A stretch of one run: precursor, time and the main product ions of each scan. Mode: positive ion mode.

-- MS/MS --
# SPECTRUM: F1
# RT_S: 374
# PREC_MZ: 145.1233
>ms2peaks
145.1237 [1.00]; 131.9624 [0.27]; 123.9662 [0.06]
122.0208 [0.04]; 121.9675 [0.86]; 117.0949 [0.12]
115.0758 [0.05]; 109.1030 [0.04]; 103.9567 [0.22]
103.0758 [0.18]

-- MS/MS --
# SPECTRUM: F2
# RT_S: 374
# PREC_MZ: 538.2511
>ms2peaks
538.2524 [1.00]; 522.2394 [0.03]; 521.2415 [0.05]
520.2392 [0.32]; 504.2293 [0.06]; 503.2303 [0.15]
502.2285 [0.36]; 359.2614 [0.06]; 342.2516 [0.04]
341.2477 [0.17]

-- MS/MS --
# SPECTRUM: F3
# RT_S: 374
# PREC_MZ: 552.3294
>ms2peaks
552.3290 [0.62]; 550.3210 [0.09]; 536.2322 [0.05]
534.3247 [0.09]; 518.2020 [0.11]; 516.3128 [0.05]
185.0788 [0.09]; 184.0740 [1.00]; 125.0018 [0.12]
104.1080 [0.30]

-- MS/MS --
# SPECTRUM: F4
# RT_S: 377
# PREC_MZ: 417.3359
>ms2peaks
417.3333 [1.00]; 399.3317 [0.72]; 381.3209 [0.33]
253.1981 [0.33]; 215.1855 [0.45]; 175.1461 [0.33]
143.0754 [0.47]; 109.1028 [0.47]; 105.0700 [0.32]
99.0454 [0.32]

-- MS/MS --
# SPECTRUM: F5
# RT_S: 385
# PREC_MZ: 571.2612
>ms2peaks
571.2607 [1.00]; 554.2540 [0.07]; 553.2509 [0.16]
535.2364 [0.04]; 473.2944 [0.05]; 456.2852 [0.05]
455.2778 [0.05]; 437.2715 [0.06]; 435.2525 [0.04]
419.2586 [0.06]

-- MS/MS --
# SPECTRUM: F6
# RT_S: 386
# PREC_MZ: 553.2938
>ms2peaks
553.2955 [1.00]; 520.3115 [0.30]; 502.2962 [0.59]
476.3392 [0.27]; 475.3380 [0.99]; 457.3312 [0.61]
439.3192 [0.30]; 399.3249 [0.25]; 377.2855 [0.25]
184.0748 [0.48]

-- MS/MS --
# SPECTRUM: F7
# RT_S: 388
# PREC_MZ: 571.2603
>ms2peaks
571.2656 [1.00]; 569.2401 [0.14]; 554.2637 [0.12]
553.2612 [0.19]; 535.2379 [0.15]; 522.3243 [0.24]
462.2804 [0.15]; 419.2575 [0.18]; 271.2063 [0.13]
184.0755 [0.37]

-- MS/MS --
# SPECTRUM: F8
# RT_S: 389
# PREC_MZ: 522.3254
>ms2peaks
522.3201 [0.56]; 519.3103 [0.15]; 506.3248 [0.34]
505.3180 [0.30]; 504.3126 [1.00]; 502.2928 [0.18]
379.2981 [0.18]; 250.1082 [0.18]; 184.0716 [0.29]
131.0875 [0.25]

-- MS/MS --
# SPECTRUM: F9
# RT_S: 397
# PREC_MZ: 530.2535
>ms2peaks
528.2914 [0.42]; 516.3254 [0.38]; 455.2299 [0.83]
309.1660 [0.37]; 308.1696 [0.64]; 280.1731 [0.49]
222.1840 [0.48]; 184.0737 [0.73]; 162.0229 [0.46]
145.0652 [1.00]

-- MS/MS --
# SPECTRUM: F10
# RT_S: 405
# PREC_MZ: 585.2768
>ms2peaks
585.2766 [1.00]; 569.2714 [0.03]; 568.2629 [0.05]
567.2725 [0.12]; 550.2484 [0.03]; 549.2599 [0.08]
531.2424 [0.06]; 469.3054 [0.06]; 451.2878 [0.06]
433.2801 [0.08]

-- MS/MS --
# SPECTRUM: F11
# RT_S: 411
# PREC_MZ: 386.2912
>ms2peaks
386.2898 [0.97]; 241.0737 [0.51]; 239.0559 [1.00]
229.1121 [0.30]; 221.0447 [0.42]; 195.0634 [0.29]
193.0488 [0.35]; 169.0498 [0.34]; 167.0710 [0.34]
149.0602 [0.42]

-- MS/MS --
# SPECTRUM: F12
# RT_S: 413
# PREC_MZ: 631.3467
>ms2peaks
631.3453 [1.00]; 613.3334 [0.15]; 574.3397 [0.22]
457.3230 [0.14]; 456.3116 [0.34]; 455.3103 [0.21]
455.2287 [0.14]; 332.1317 [0.14]; 184.0710 [0.30]
124.9991 [0.13]

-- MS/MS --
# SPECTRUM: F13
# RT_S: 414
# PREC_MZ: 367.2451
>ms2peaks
367.2438 [1.00]; 365.2270 [0.12]; 280.1529 [0.09]
258.0327 [0.10]; 218.1272 [0.20]; 217.1228 [0.81]
161.0599 [0.20]; 122.1050 [0.14]; 93.0722 [0.09]
85.0301 [0.22]

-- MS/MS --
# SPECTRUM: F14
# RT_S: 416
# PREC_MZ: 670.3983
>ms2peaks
499.2922 [0.09]; 498.2883 [0.27]; 482.2818 [0.11]
481.2822 [0.35]; 480.2786 [1.00]; 463.2700 [0.12]
462.2681 [0.23]; 355.2642 [0.13]; 337.2511 [0.16]
126.0234 [0.43]

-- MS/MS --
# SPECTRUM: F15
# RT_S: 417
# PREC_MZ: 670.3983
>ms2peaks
498.2841 [0.35]; 481.2789 [0.34]; 480.2777 [1.00]
462.2657 [0.44]; 337.2547 [0.27]; 185.1346 [0.12]
184.0747 [0.13]; 177.1267 [0.14]; 133.0883 [0.16]
126.0230 [0.64]

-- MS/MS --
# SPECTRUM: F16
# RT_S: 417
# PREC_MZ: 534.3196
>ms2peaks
534.3185 [1.00]; 508.3009 [0.09]; 507.2988 [0.24]
489.2950 [0.10]; 453.2655 [0.07]; 185.0753 [0.07]
184.0739 [0.81]; 159.1169 [0.06]; 148.0033 [0.08]
104.1083 [0.38]

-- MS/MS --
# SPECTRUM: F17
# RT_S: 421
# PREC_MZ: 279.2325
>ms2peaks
257.9606 [0.66]; 236.1131 [0.55]; 204.9689 [0.68]
176.1535 [0.51]; 162.9513 [0.62]; 149.0223 [1.00]
135.1172 [0.50]; 125.1312 [0.61]; 114.9272 [0.55]
113.0947 [0.66]

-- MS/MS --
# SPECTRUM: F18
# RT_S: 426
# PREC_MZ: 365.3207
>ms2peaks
365.3187 [1.00]; 295.2470 [0.16]; 281.2240 [0.14]
257.2294 [0.18]; 215.1793 [0.13]; 184.0721 [0.20]
171.1164 [0.18]; 159.1182 [0.16]; 143.0881 [0.17]
91.0570 [0.19]

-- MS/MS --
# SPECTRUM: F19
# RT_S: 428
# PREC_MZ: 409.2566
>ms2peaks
409.2566 [1.00]; 407.2451 [0.45]; 371.1642 [0.12]
351.2174 [0.13]; 326.1032 [0.12]; 249.1820 [0.13]
227.1774 [0.19]; 143.0823 [0.12]; 133.1042 [0.16]
109.1033 [0.11]

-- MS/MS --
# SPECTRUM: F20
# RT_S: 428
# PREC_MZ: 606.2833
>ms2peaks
606.2816 [1.00]; 590.3585 [0.31]; 589.3319 [0.47]
571.3262 [0.52]; 478.2400 [0.33]; 395.2960 [0.56]
184.0737 [0.31]; 145.0609 [0.42]; 133.1024 [0.38]
129.0692 [0.40]

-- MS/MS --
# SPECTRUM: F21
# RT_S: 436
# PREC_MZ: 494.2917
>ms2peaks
494.2896 [0.97]; 478.3005 [0.23]; 476.2801 [0.24]
397.3115 [0.25]; 369.2761 [0.41]; 353.2640 [0.24]
351.2671 [0.44]; 227.1835 [0.21]; 213.1633 [0.21]
126.0235 [1.00]

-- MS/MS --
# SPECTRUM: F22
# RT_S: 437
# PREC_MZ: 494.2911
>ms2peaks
494.2908 [1.00]; 492.3107 [0.14]; 476.2747 [0.14]
445.3348 [0.19]; 415.3201 [0.18]; 397.3082 [0.23]
354.2712 [0.13]; 353.2694 [0.25]; 351.2711 [0.15]
126.0237 [0.38]

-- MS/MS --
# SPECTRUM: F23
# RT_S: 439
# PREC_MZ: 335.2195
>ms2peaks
335.2177 [1.00]; 333.2026 [0.23]; 315.1903 [0.08]
297.1813 [0.09]; 281.1610 [0.10]; 249.1001 [0.11]
229.1640 [0.08]; 213.0180 [0.11]; 107.0923 [0.10]
95.0861 [0.12]

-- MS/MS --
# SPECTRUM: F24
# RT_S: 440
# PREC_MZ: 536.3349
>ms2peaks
536.3338 [0.81]; 534.3208 [0.11]; 520.2684 [0.08]
279.2348 [0.07]; 184.0729 [1.00]; 173.0988 [0.06]
133.0865 [0.08]; 125.0006 [0.15]; 104.1067 [0.50]
86.0954 [0.11]

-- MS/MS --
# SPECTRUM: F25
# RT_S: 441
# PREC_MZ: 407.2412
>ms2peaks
407.2406 [1.00]; 405.2280 [0.16]; 342.9646 [0.05]
307.1688 [0.05]; 251.1167 [0.06]; 217.1654 [0.09]
166.9931 [0.05]; 153.0596 [0.05]; 109.1024 [0.05]
106.0678 [0.05]

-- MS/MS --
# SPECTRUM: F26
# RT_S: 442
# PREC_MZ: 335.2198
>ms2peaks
335.2193 [1.00]; 333.2511 [0.20]; 309.1342 [0.16]
299.2513 [0.17]; 181.0305 [0.15]; 168.0960 [0.15]
161.0732 [0.13]; 145.0891 [0.19]; 83.0872 [0.15]
79.0550 [0.17]

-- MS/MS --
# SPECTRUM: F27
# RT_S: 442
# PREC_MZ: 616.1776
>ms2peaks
616.1777 [1.00]; 558.1641 [0.23]; 557.1615 [0.47]
555.1700 [0.11]; 540.0034 [0.09]; 499.1579 [0.25]
498.1475 [0.56]; 497.1459 [0.16]; 247.9362 [0.09]
133.0860 [0.08]

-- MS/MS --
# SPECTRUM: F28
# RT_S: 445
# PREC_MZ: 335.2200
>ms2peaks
335.2169 [1.00]; 333.2495 [0.16]; 317.2081 [0.23]
300.2045 [0.14]; 239.0901 [0.17]; 217.1202 [0.19]
151.0801 [0.21]; 148.0770 [0.17]; 135.0772 [0.14]
81.0715 [0.18]

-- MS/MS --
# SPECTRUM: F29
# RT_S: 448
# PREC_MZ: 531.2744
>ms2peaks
531.2770 [0.11]; 397.1969 [0.04]; 263.1290 [0.12]
184.0757 [0.05]; 135.0787 [0.04]; 133.0664 [0.14]
120.0894 [0.09]; 119.0859 [1.00]; 118.0860 [0.16]
83.0502 [0.04]

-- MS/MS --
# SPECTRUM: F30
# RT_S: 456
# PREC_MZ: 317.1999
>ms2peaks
299.1819 [0.08]; 244.1269 [0.05]; 243.1243 [0.29]
187.0607 [0.19]; 170.0519 [0.09]; 169.0506 [1.00]
167.0346 [0.04]; 141.0554 [0.39]; 113.0608 [0.07]
95.0490 [0.06]

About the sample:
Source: Mus musculus
Instrument: maXis 4G
Study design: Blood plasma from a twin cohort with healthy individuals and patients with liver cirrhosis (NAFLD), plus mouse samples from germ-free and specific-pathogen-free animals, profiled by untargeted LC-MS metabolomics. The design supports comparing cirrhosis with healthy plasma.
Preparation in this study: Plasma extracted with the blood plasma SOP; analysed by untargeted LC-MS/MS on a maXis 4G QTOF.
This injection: group: germ-free mouse
Dataset: Nobel twin study blood plasma
